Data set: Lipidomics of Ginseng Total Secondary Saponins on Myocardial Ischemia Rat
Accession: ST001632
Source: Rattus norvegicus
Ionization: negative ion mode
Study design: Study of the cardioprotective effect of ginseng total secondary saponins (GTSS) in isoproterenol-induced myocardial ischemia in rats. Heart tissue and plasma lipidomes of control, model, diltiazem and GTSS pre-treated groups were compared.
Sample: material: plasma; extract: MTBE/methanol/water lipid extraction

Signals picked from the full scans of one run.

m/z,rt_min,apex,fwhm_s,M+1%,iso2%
493.336,10.71,2.7e3,5,-,-
636.351,10.75,1.5e3,4,-,-
692.412,10.76,7.2e3,5,-,-
734.441,10.76,1.4e3,4,-,-
577.376,10.80,1.2e4,8,31,-
623.381,10.80,2.2e3,5,-,-
718.429,10.84,5.0e3,5,-,-
923.508,10.91,2.4e3,11,-,-
418.294,10.91,1.1e3,16,-,-
567.537,10.95,1.0e4,7,45,-
505.333,10.95,7.3e3,5,-,-
627.409,10.95,4.5e3,10,-,-
522.323,10.95,3.6e3,4,-,-
600.391,10.95,2.8e3,13,-,-
966.662,10.95,1.7e3,5,-,-
621.438,10.97,6.4e3,4,-,-
676.457,10.97,3.8e3,7,-,-
716.475,10.97,3.4e3,21,-,-
610.419,10.97,2.0e3,3,-,-
714.478,10.98,1.1e4,16,-,-
762.426,11.00,1.2e4,5,53,-
610.446,11.02,1.3e4,5,38,-
715.471,11.02,8.6e3,13,-,-
789.445,11.02,3.9e3,5,-,-
593.479,11.02,2.6e3,19,-,-
894.478,11.06,5.9e3,4,-,-
740.475,11.06,1.3e3,5,-,-
636.462,11.07,8.7e3,7,-,-
761.546,11.07,3.0e3,5,-,-
419.296,11.09,5.4e3,5,-,-
542.422,11.09,3.5e3,4,-,-
575.469,11.09,2.2e3,11,-,-
477.326,11.18,2.5e3,8,-,-
878.483,11.18,1.7e3,5,-,-
818.557,11.20,2.9e3,4,-,-
588.332,11.22,9.4e2,8,-,-
595.495,11.24,3.5e3,7,-,-
664.368,11.26,1.2e4,5,32,-
615.367,11.26,1.1e4,5,40,-
930.476,11.26,5.4e3,5,-,-
705.337,11.26,3.6e3,5,-,-
745.427,11.26,2.3e3,5,-,-
637.349,11.28,8.1e3,4,-,-
715.365,11.28,7.8e3,7,33,-
852.459,11.28,7.8e3,5,51,-
717.519,11.28,7.6e3,7,49,-
732.356,11.28,3.0e3,4,-,-
714.414,11.28,2.5e3,4,-,-
897.635,11.33,5.9e3,4,-,-
805.410,11.33,1.2e3,14,-,-
790.458,11.35,6.8e3,5,-,-
800.486,11.37,5.9e3,5,-,-
577.484,11.37,1.3e3,9,-,-
720.444,11.38,5.3e3,4,-,-
757.469,11.38,3.2e3,4,-,-
817.551,11.38,3.2e3,4,-,-
573.321,11.40,4.2e3,9,-,-
723.147,11.40,4.0e3,7,-,-
522.323,11.40,3.4e3,4,-,-
672.150,11.42,2.6e3,5,-,-
866.558,11.44,2.7e3,5,-,-
762.509,11.48,3.6e3,11,-,-
886.583,11.48,3.0e3,12,42,-
602.447,11.48,2.3e3,4,-,-
842.557,11.49,4.5e3,7,71,-
763.562,11.51,8.7e3,7,36,-
591.464,11.51,3.3e3,7,-,-
745.427,11.51,1.9e3,5,-,-
743.535,11.51,1.4e3,8,-,-
731.535,11.53,3.6e3,7,-,-
769.551,11.53,2.3e3,10,-,-
610.351,11.55,7.2e3,4,-,-
845.509,11.55,6.1e3,3,-,-
782.499,11.55,4.3e3,5,-,-
854.499,11.57,8.3e3,7,-,-
649.433,11.57,4.6e3,4,-,-
858.524,11.57,3.0e3,5,-,-
814.502,11.58,8.8e3,10,42,-
804.474,11.58,8.5e3,5,49,-
831.491,11.58,3.2e3,9,-,-
564.332,11.58,1.2e3,7,-,-
568.363,11.60,5.7e3,22,-,-
855.504,11.62,1.1e4,10,51,-
666.472,11.62,6.0e3,4,-,-
638.478,11.62,3.8e3,4,-,-
883.537,11.62,2.8e3,5,-,-
740.473,11.66,1.1e3,17,-,-
845.509,11.68,4.7e3,8,-,-
717.478,11.68,2.0e3,13,-,-
904.575,11.68,1.6e3,12,-,-
709.506,11.69,1.1e4,4,-,-
616.462,11.69,9.4e3,7,46,-
922.563,11.69,7.3e3,5,-,-
872.546,11.69,6.2e3,9,57,-
787.524,11.69,5.7e3,5,-,-
769.504,11.69,3.6e3,4,-,-
505.357,11.69,3.1e3,4,-,-
555.443,11.69,2.0e3,11,-,-
725.434,11.71,1.2e4,5,45,-
750.438,11.71,9.4e3,5,-,-
